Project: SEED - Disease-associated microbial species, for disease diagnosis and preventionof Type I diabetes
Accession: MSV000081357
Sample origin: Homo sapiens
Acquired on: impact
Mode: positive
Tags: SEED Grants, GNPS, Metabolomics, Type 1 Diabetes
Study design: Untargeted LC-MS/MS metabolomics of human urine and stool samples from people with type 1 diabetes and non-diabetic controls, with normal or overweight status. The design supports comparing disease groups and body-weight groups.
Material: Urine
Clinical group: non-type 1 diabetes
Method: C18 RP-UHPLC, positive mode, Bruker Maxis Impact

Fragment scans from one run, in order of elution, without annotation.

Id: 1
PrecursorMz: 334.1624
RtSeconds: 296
x: [84.958, 95.084, 105.031, 133.100, 135.112, 149.055, 150.059, 158.922, 159.111, 176.934, 186.916, 194.942, 214.910, 219.139, 222.939, 228.140, 232.921, 250.932, 255.158, 258.957, 276.963]
RelativeIntensity: [80, 29, 251, 33, 41, 999, 91, 125, 35, 41, 46, 28, 118, 41, 75, 39, 120, 213, 28, 98, 31]

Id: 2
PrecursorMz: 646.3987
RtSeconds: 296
x: [141.013, 159.112, 253.188, 255.204, 281.216, 307.232, 325.242, 326.243, 336.244, 337.096, 343.254, 344.254, 363.299, 381.256, 381.305, 382.312, 399.314, 400.321, 414.290, 415.292, 417.328, 467.251, 472.287, 473.306, 475.326, 575.337, 593.364, 643.990]
RelativeIntensity: [92, 52, 110, 64, 80, 143, 303, 81, 74, 286, 189, 59, 130, 65, 999, 402, 592, 179, 138, 73, 224, 53, 90, 127, 204, 91, 54, 55]

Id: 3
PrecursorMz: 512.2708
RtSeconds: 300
x: [107.082, 109.099, 113.019, 121.097, 123.113, 133.097, 135.113, 141.013, 145.096, 147.112, 149.128, 159.023, 159.111, 161.127, 173.127, 191.137, 193.117, 227.174, 255.203, 256.206, 273.213, 274.217, 283.197, 301.207, 302.211, 319.218, 320.221, 337.225]
RelativeIntensity: [55, 47, 36, 147, 51, 77, 70, 43, 42, 88, 54, 42, 46, 47, 63, 40, 66, 52, 440, 84, 414, 88, 56, 380, 103, 999, 243, 89]

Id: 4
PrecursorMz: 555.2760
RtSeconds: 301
x: [61.041, 107.083, 121.065, 121.098, 133.098, 145.097, 147.113, 159.111, 165.120, 173.129, 191.138, 199.015, 245.187, 255.204, 256.205, 273.213, 274.214, 301.207, 302.210, 319.152, 319.217, 320.221, 341.201, 351.176, 379.240, 517.228, 535.229, 553.288]
RelativeIntensity: [256, 49, 48, 124, 82, 51, 81, 39, 71, 52, 71, 119, 39, 668, 91, 995, 192, 420, 149, 39, 999, 275, 107, 42, 55, 90, 55, 42]

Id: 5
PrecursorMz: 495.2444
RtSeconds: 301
x: [109.098, 121.097, 133.097, 135.112, 147.112, 165.123, 255.203, 256.209, 273.213, 274.219, 283.197, 301.207, 302.213, 317.202, 319.149, 319.218, 320.221, 321.231, 337.229]
RelativeIntensity: [39, 21, 31, 22, 28, 43, 145, 33, 354, 64, 49, 176, 60, 25, 23, 999, 245, 29, 32]

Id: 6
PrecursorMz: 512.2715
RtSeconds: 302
x: [109.098, 113.021, 121.098, 133.097, 135.113, 141.013, 145.098, 147.113, 149.129, 159.025, 159.113, 161.127, 173.127, 193.119, 199.144, 255.204, 256.207, 273.213, 274.217, 283.200, 301.207, 302.210, 319.218, 320.222, 335.212, 337.227, 338.230, 341.199]
RelativeIntensity: [49, 37, 114, 68, 60, 44, 43, 77, 76, 70, 55, 40, 37, 40, 33, 400, 54, 391, 70, 52, 343, 82, 999, 215, 51, 242, 43, 34]

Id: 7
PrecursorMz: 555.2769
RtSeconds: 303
x: [61.040, 107.081, 121.097, 123.113, 135.111, 149.128, 159.109, 191.136, 193.117, 199.017, 203.102, 237.063, 255.204, 256.208, 273.214, 274.218, 283.199, 285.250, 301.206, 302.210, 319.219, 320.222, 337.224, 341.202, 357.145, 454.276, 517.228, 535.225]
RelativeIntensity: [167, 62, 117, 51, 67, 56, 37, 51, 85, 98, 37, 43, 495, 109, 652, 159, 71, 119, 325, 44, 999, 252, 49, 89, 40, 49, 76, 53]

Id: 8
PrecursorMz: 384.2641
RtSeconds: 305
x: [67.055, 79.053, 81.069, 83.084, 85.027, 93.068, 95.083, 96.085, 97.063, 97.099, 99.078, 107.083, 109.099, 111.076, 121.098, 122.101, 135.113, 137.128, 139.106, 144.097, 145.046, 163.144, 164.147, 181.154, 182.159, 213.069, 325.191, 384.264]
RelativeIntensity: [30, 65, 140, 57, 121, 242, 255, 37, 43, 44, 52, 217, 67, 49, 410, 60, 64, 31, 35, 178, 30, 626, 101, 158, 39, 55, 62, 999]

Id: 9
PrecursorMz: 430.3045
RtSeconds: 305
x: [81.068, 85.026, 93.067, 95.082, 97.062, 97.099, 107.083, 109.098, 113.093, 121.097, 123.113, 133.095, 135.113, 136.116, 141.123, 144.097, 145.045, 149.128, 155.140, 191.175, 192.176, 205.189, 209.184, 210.187, 223.201, 251.192, 353.224, 430.305]
RelativeIntensity: [37, 85, 54, 73, 31, 24, 77, 92, 24, 162, 25, 28, 157, 45, 74, 88, 30, 92, 52, 240, 27, 25, 146, 26, 32, 42, 118, 999]

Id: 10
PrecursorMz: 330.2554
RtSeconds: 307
x: [85.027, 95.083, 99.043, 105.031, 111.076, 149.055, 150.056, 201.084, 202.090, 208.094, 209.098, 215.103, 216.107, 227.098, 229.098, 236.107, 238.104, 239.108, 245.114, 257.108, 259.109, 268.112, 269.119, 271.188, 275.120, 286.922, 298.124, 330.258]
RelativeIntensity: [240, 71, 112, 255, 53, 999, 64, 53, 67, 165, 61, 157, 57, 69, 149, 54, 496, 86, 122, 78, 117, 501, 54, 76, 63, 63, 481, 171]

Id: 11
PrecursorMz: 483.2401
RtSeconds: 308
x: [103.037, 162.108, 163.110, 164.113, 255.202, 273.214, 305.199, 307.178, 309.166, 322.138, 327.180, 345.183, 424.169, 425.172]
RelativeIntensity: [37, 999, 107, 25, 37, 28, 29, 33, 25, 43, 27, 20, 118, 32]

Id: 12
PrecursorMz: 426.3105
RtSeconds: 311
x: [95.084, 107.083, 119.085, 121.096, 133.094, 135.114, 145.098, 147.111, 159.111, 183.110, 199.146, 213.159, 216.178, 221.150, 227.171, 242.187, 245.146, 247.166, 255.209, 273.178, 319.233, 355.254, 356.256, 357.256, 365.141, 371.254, 373.265, 385.178]
RelativeIntensity: [57, 53, 46, 40, 46, 38, 60, 63, 61, 48, 55, 152, 57, 47, 47, 41, 155, 43, 55, 50, 45, 999, 249, 54, 64, 40, 129, 64]
